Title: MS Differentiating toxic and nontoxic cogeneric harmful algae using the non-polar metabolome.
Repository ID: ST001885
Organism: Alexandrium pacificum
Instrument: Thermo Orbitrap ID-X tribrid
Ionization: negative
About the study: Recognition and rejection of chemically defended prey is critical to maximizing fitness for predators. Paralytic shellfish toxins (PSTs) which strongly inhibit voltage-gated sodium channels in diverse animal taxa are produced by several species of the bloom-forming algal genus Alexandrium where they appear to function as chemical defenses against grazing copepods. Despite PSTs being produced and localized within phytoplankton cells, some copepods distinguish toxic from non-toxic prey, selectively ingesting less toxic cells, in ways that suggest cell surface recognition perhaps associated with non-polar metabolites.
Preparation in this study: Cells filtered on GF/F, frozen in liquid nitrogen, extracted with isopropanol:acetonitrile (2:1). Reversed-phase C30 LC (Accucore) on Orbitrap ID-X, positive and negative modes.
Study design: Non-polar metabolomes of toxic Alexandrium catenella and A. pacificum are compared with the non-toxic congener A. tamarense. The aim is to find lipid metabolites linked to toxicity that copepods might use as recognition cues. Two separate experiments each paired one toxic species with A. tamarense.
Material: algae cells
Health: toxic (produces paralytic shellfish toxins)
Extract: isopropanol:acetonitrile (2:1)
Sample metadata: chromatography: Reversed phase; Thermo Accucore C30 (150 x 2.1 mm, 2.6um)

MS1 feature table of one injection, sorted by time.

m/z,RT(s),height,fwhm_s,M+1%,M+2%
650.500,198,9.9e5,4,43,-
718.511,198,8.6e5,4,36,9
753.471,198,7.3e5,7,53,24
679.588,198,7.1e5,11,51,-
779.487,198,6.8e5,5,39,-
831.538,198,5.0e5,4,47,-
652.560,198,4.5e5,12,21,-
985.519,198,3.9e5,6,64,-
1422.993,198,3.8e5,4,107,54
705.567,198,2.3e5,7,35,-
719.619,198,2.3e5,11,65,-
566.487,198,2.2e5,6,-,-
777.625,198,1.8e5,13,-,-
610.513,198,1.8e5,10,-,-
692.591,198,1.7e5,14,-,-
763.646,198,1.7e5,15,-,-
823.630,198,1.6e5,6,-,-
807.672,198,1.5e5,16,44,-
831.636,198,1.5e5,7,-,-
545.422,198,1.5e5,14,-,-
790.548,198,1.5e5,4,-,-
756.529,198,1.4e5,3,-,-
789.483,199,9.6e5,4,49,-
563.504,199,6.7e5,9,37,-
884.551,199,6.4e5,4,53,21
716.532,199,6.3e5,4,39,-
495.443,199,5.9e5,6,31,-
423.384,199,4.6e5,4,35,-
551.506,199,4.5e5,11,-,-
663.557,199,4.0e5,13,47,-
523.438,199,4.0e5,5,-,-
737.594,199,3.7e5,6,-,-
705.471,199,3.5e5,4,37,-
649.468,199,3.2e5,4,32,-
605.515,199,3.0e5,6,-,-
721.599,199,2.9e5,15,-,-
688.462,199,2.8e5,3,-,-
729.471,199,2.6e5,4,-,-
621.510,199,2.3e5,7,33,-
682.526,199,2.3e5,6,-,-
647.562,199,2.2e5,5,-,-
777.661,199,2.1e5,5,-,-
678.576,199,2.1e5,15,-,-
751.646,199,2.1e5,14,56,-
723.614,199,1.6e5,13,-,-
707.547,199,1.6e5,4,-,-
841.511,199,1.6e5,5,-,-
999.534,199,1.4e5,3,74,-
747.578,199,1.4e5,9,-,-
691.479,200,7.0e5,9,-,-
694.437,200,5.1e5,4,-,-
535.474,200,3.9e5,13,-,-
723.484,200,3.1e5,4,-,-
760.558,200,2.9e5,4,48,-
735.615,200,2.8e5,14,-,-
737.630,200,2.5e5,9,56,-
633.546,200,2.3e5,15,51,-
818.498,200,2.0e5,4,-,-
591.463,200,1.6e5,3,-,-
661.541,200,1.5e5,5,-,-
665.609,200,1.5e5,12,-,-
819.672,200,1.4e5,14,-,-
605.551,200,4.5e5,6,41,-
639.557,200,3.6e5,9,46,-
691.588,200,3.5e5,15,-,-
637.577,200,2.7e5,18,54,-
853.580,200,2.6e5,4,-,-
694.571,200,2.5e5,12,-,-
748.498,200,2.4e5,2,-,-
623.562,200,2.4e5,15,-,-
714.471,200,2.3e5,4,-,-
593.478,200,2.1e5,4,-,-
355.321,200,2.0e5,3,-,-
684.485,200,2.0e5,3,-,-
664.516,200,1.9e5,4,-,-
727.515,200,1.8e5,6,-,-
747.614,200,1.8e5,12,-,-
677.609,200,1.6e5,17,-,-
765.404,200,1.6e5,3,-,-
675.557,200,1.6e5,9,-,-
809.652,200,1.6e5,13,-,-
823.667,200,1.5e5,12,55,-
701.442,200,1.4e5,3,-,-
688.492,200,1.4e5,3,-,-
821.553,201,9.6e5,3,45,16
646.490,201,8.6e5,4,42,-
454.399,201,3.7e5,6,-,-
709.599,201,3.3e5,9,43,-
653.572,201,3.0e5,12,53,-
670.482,201,1.9e5,3,-,-
791.641,201,1.8e5,17,-,-
634.505,201,1.7e5,4,-,-
636.529,201,1.7e5,9,-,-
805.657,201,1.6e5,15,-,-
552.509,201,1.6e5,14,-,-
722.602,201,1.5e5,11,-,-
741.471,201,1.4e5,3,-,-
1001.513,201,1.4e5,4,-,-
815.499,201,4.7e5,4,49,-
663.593,201,2.6e5,15,-,-
955.564,202,4.3e5,4,61,-
890.600,202,2.2e5,4,65,-
710.558,202,1.6e5,7,-,-
755.486,202,2.2e5,6,42,-
656.417,202,1.4e5,3,-,-
819.538,203,9.1e5,5,51,-
984.839,203,8.9e5,3,49,15
918.610,203,8.7e5,4,51,16
643.479,203,4.8e5,6,38,-
675.484,203,3.7e5,10,32,-
981.580,203,2.4e5,6,41,-
874.605,203,1.8e5,10,85,-
567.535,203,1.6e5,13,-,-
621.437,203,1.3e5,8,-,-
858.574,203,2.7e5,5,60,-
993.664,203,2.3e5,3,75,-
827.786,204,6.2e5,3,53,23
652.479,204,5.7e5,3,50,-
458.397,204,3.2e5,3,-,-
692.482,204,2.9e5,8,-,-
693.495,204,2.8e5,4,-,-
425.400,204,2.5e5,3,-,-
509.395,204,2.4e5,4,-,-
505.464,204,2.3e5,6,52,-
715.479,204,2.0e5,5,-,-
439.416,204,1.9e5,8,-,-
373.010,204,1.6e5,30,-,-
355.019,204,1.4e5,24,-,-
467.411,205,9.5e5,7,27,-
621.546,205,9.0e5,8,38,13
686.477,205,5.6e5,3,47,32
437.400,205,4.9e5,7,35,-
619.530,205,4.0e5,6,42,-
725.500,205,3.2e5,6,56,-
842.579,205,2.9e5,5,56,-
949.535,205,2.8e5,4,73,-
591.535,205,2.7e5,7,-,-
589.520,205,2.5e5,6,-,-
159.975,205,2.3e5,5,-,-
676.448,205,2.2e5,4,-,-
791.543,205,1.9e5,4,50,-
156.981,205,1.8e5,3,-,-
752.613,205,1.4e5,15,-,-
482.430,205,1.4e5,9,-,-
623.435,205,1.4e5,8,-,-
773.500,205,9.6e5,4,58,14
861.585,205,9.3e5,4,50,20
689.463,205,4.9e5,4,47,-
878.600,205,3.7e5,3,52,-
525.454,205,2.8e5,7,43,-
609.473,205,2.5e5,4,-,-
628.487,205,1.9e5,4,-,-
536.478,205,1.5e5,14,-,-
231.932,205,1.4e5,12,-,-
1283.702,206,8.5e5,4,54,32
744.482,206,7.2e5,4,39,-
1010.854,206,6.8e5,3,66,22
683.420,206,3.5e5,4,51,-
521.422,206,1.4e5,6,-,-
602.446,206,9.5e5,3,29,-
818.579,206,4.6e5,2,45,-
664.516,206,4.2e5,5,49,-
903.887,206,3.1e5,3,52,-
813.516,206,2.8e5,5,54,-
680.430,206,2.8e5,4,62,57
627.484,206,2.7e5,6,-,-
583.413,206,2.5e5,5,-,-
933.502,206,2.5e5,3,61,-
833.808,206,1.9e5,5,-,-
672.488,206,1.9e5,3,52,-
635.489,206,1.7e5,5,-,-
345.104,206,1.7e5,15,-,-
533.389,206,1.6e5,4,-,-
607.413,206,1.5e5,3,-,-
170.833,206,1.5e5,3,-,-
259.002,206,1.4e5,7,-,-
743.487,207,5.6e5,4,-,-
509.495,207,4.6e5,7,48,-
792.527,207,2.6e5,4,40,-
1079.287,207,1.5e5,4,-,-
628.461,207,6.5e5,8,-,-
609.546,208,7.0e5,4,47,-
1632.004,208,4.7e5,3,89,53
869.542,208,3.6e5,4,66,24
697.449,208,3.5e5,3,58,-
650.581,208,2.4e5,5,-,-
676.487,208,1.4e5,8,-,-
543.407,208,1.4e5,6,-,-
1015.529,208,8.9e5,3,74,29
686.500,208,3.2e5,3,44,-
865.409,208,1.7e5,5,63,-
653.442,208,1.7e5,3,-,-
813.481,208,1.7e5,3,51,-
677.442,209,8.6e5,4,46,12
1145.682,209,2.9e5,3,67,-
629.465,209,2.3e5,7,-,-
1618.055,209,2.1e5,3,95,38
650.500,209,1.9e5,4,-,-
633.429,209,1.7e5,4,-,-
499.380,209,1.6e5,4,-,-
774.516,209,1.6e5,6,-,-
771.546,209,1.5e5,4,-,-
833.471,210,9.7e5,6,43,11
769.484,210,7.5e5,4,23,45
721.449,210,5.8e5,3,47,-
640.461,210,4.7e5,7,33,-
673.468,210,4.2e5,4,-,-
1600.044,210,3.1e5,4,82,99
674.472,210,2.9e5,4,-,-
173.436,210,2.9e5,12,-,-
720.453,210,2.0e5,2,-,-
805.503,210,1.8e5,4,-,-
682.526,210,1.7e5,4,-,-
1553.956,210,2.1e5,4,107,56
730.475,211,5.5e5,4,39,-
1632.071,211,1.9e5,4,90,59
1064.536,211,1.8e5,7,101,-
770.497,211,1.5e5,3,-,-
705.471,212,8.3e5,4,49,10
1366.976,212,4.1e5,3,60,41
849.585,212,4.1e5,5,56,-
1386.981,212,3.2e5,2,96,-
877.580,212,2.6e5,5,65,-
1558.992,212,1.4e5,3,133,61
957.580,213,8.3e5,4,56,16
794.506,213,7.6e5,4,-,-
620.489,213,2.7e5,9,45,-
656.466,213,1.8e5,2,-,-
734.483,213,4.5e5,2,46,-
1625.101,213,2.3e5,2,100,58
1495.060,213,2.2e5,2,-,-
869.543,214,4.6e5,4,43,20
794.543,214,2.9e5,4,45,-
764.545,214,1.5e5,4,41,-
1634.193,215,4.4e5,3,90,52
972.604,215,2.4e5,6,84,-
1764.235,215,2.4e5,3,98,63
894.588,215,2.1e5,4,52,33
1504.151,215,1.6e5,3,85,-
654.477,216,2.7e5,7,-,-
951.235,216,2.5e5,4,85,64
699.484,216,2.3e5,4,-,-
842.561,216,2.1e5,6,50,-
1725.198,216,1.4e5,4,124,72
727.515,217,6.5e5,14,48,14
653.442,217,5.4e5,3,53,-
1595.156,217,1.7e5,4,93,-
659.445,217,4.3e5,5,-,-
669.495,217,2.8e5,9,-,-
437.400,217,2.0e5,6,-,-
661.442,217,1.5e5,4,-,-
696.453,217,1.4e5,4,-,-
697.449,218,6.1e5,4,41,-
660.461,218,1.7e5,4,-,-
751.573,218,1.6e5,6,47,-
523.511,218,4.7e5,6,42,-
804.584,218,3.6e5,4,55,-
837.498,218,2.4e5,4,56,-
691.479,218,1.8e5,4,-,-
605.515,218,1.4e5,10,-,-
591.535,219,5.7e5,10,45,-
707.619,219,3.9e5,10,60,-
789.529,219,3.2e5,4,-,-
468.415,219,1.8e5,7,-,-
660.448,219,1.7e5,6,-,-
1259.702,219,1.4e5,5,-,-
425.400,219,6.7e5,11,31,-
662.500,219,6.2e5,4,39,-
917.546,219,5.2e5,4,53,-
849.585,219,4.2e5,6,57,-
933.567,219,3.8e5,6,67,-
551.469,219,3.7e5,12,-,-
696.542,219,2.9e5,4,44,-
693.567,219,2.7e5,9,-,-
609.510,219,2.6e5,10,-,-
581.551,219,2.5e5,12,45,-
869.558,219,2.4e5,19,-,-
751.609,219,2.1e5,12,-,-
653.572,219,2.0e5,12,-,-
807.672,219,1.8e5,10,-,-
667.588,219,1.8e5,11,-,-
805.657,219,1.8e5,11,53,-
737.594,219,1.7e5,6,-,-
708.586,219,1.6e5,4,-,-
609.546,220,9.3e5,10,37,-
492.342,220,8.9e5,4,27,-
867.530,220,8.2e5,4,51,-
693.604,220,6.6e5,11,51,-
722.468,220,5.5e5,3,-,-
712.516,220,4.6e5,3,47,-
1017.577,220,4.6e5,3,66,-
580.539,220,4.5e5,7,-,-
578.523,220,4.4e5,8,-,-
663.593,220,4.4e5,10,51,-
735.614,220,4.2e5,10,47,-
732.482,220,3.9e5,6,41,-
665.572,220,3.9e5,10,45,-
563.504,220,3.6e5,10,44,-
637.541,220,3.5e5,9,44,-
705.371,220,3.2e5,4,37,-
749.630,220,3.2e5,10,49,-
719.619,220,3.1e5,10,-,-
565.483,220,3.1e5,12,-,-
465.432,220,3.0e5,9,38,-
653.500,220,2.9e5,8,-,-
721.599,220,2.8e5,12,-,-
633.546,220,2.7e5,11,-,-
861.546,220,2.6e5,4,-,-
553.483,220,2.6e5,7,-,-
661.577,220,2.6e5,12,65,-
679.624,220,2.5e5,10,-,-
649.541,220,2.5e5,10,43,-
663.557,220,2.5e5,10,49,-
525.454,220,2.4e5,7,-,-
763.609,220,2.4e5,7,-,-
535.474,220,2.4e5,10,45,-
495.443,220,2.3e5,10,51,-
549.454,220,2.3e5,6,-,-
675.593,220,2.3e5,9,-,-
997.519,220,2.3e5,4,57,-
777.662,220,2.3e5,9,-,-
779.641,220,2.3e5,10,42,-
595.494,220,2.2e5,7,-,-
777.625,220,2.2e5,10,-,-
786.529,220,2.1e5,4,-,-
695.583,220,2.1e5,11,-,-
807.636,220,2.1e5,6,-,-
1338.922,220,2.1e5,3,-,-
706.607,220,2.0e5,9,-,-
864.546,220,2.0e5,4,-,-
823.667,220,1.8e5,10,-,-
747.614,220,1.7e5,9,-,-
849.683,220,1.6e5,10,-,-
433.263,220,1.6e5,3,-,-
819.672,220,1.6e5,10,-,-
775.646,220,1.6e5,10,-,-
703.506,220,1.5e5,15,-,-
835.667,220,1.5e5,11,-,-
607.530,221,5.7e5,9,44,-
677.572,221,3.5e5,10,-,-
482.430,221,2.6e5,9,-,-
549.490,221,2.5e5,9,-,-
383.353,221,2.3e5,5,-,-
691.458,221,2.3e5,4,-,-
725.500,221,2.0e5,4,-,-
467.422,221,1.9e5,6,-,-
735.465,221,1.8e5,4,-,-
591.499,221,1.7e5,9,-,-
624.565,221,1.6e5,10,-,-
633.582,221,1.4e5,6,-,-
865.514,221,1.4e5,4,-,-
931.523,221,8.5e5,4,60,25
647.453,221,5.5e5,6,53,-
709.599,221,3.4e5,10,36,-
621.521,221,2.9e5,8,53,-
733.635,221,2.5e5,10,58,-
619.530,221,2.5e5,6,-,-
737.630,221,2.0e5,10,-,-
821.651,221,1.9e5,9,58,-
679.552,221,1.9e5,8,-,-
870.561,221,1.8e5,18,-,-
984.679,221,1.5e5,3,84,-
1260.705,221,1.5e5,4,-,-
770.498,222,9.5e5,4,47,-
693.429,222,8.9e5,4,42,25
983.595,222,7.2e5,4,55,14
847.569,222,7.1e5,4,54,-
702.503,222,6.4e5,15,-,-
521.459,222,6.2e5,9,47,-
579.499,222,4.6e5,9,57,-
707.583,222,3.6e5,11,-,-
691.588,222,3.5e5,10,54,-
647.598,222,2.9e5,9,52,-
823.569,222,2.5e5,8,53,-
159.975,222,2.4e5,9,-,-
897.589,222,2.4e5,4,-,-
231.932,222,2.0e5,7,-,-
1337.918,222,2.0e5,3,-,-
643.494,222,1.9e5,4,-,-
817.514,222,1.9e5,3,-,-
746.469,222,9.0e5,4,-,-
817.435,222,8.7e5,4,54,18
1361.919,222,7.9e5,3,91,39
758.498,222,6.5e5,4,36,-
1093.302,222,4.9e5,4,45,-
686.476,222,4.2e5,4,41,-
845.542,222,3.8e5,4,-,-
455.422,222,3.8e5,4,-,-
523.474,222,3.7e5,9,-,-
677.609,222,3.0e5,10,51,-
719.510,222,2.8e5,7,-,-
720.448,222,2.5e5,3,-,-
664.516,222,2.2e5,4,-,-
311.296,222,1.9e5,4,-,-
749.557,222,1.9e5,6,71,-
969.756,222,1.9e5,3,-,-
513.465,222,1.8e5,4,-,-
607.494,222,1.5e5,10,-,-
654.576,222,1.4e5,10,-,-
721.562,222,1.4e5,10,-,-
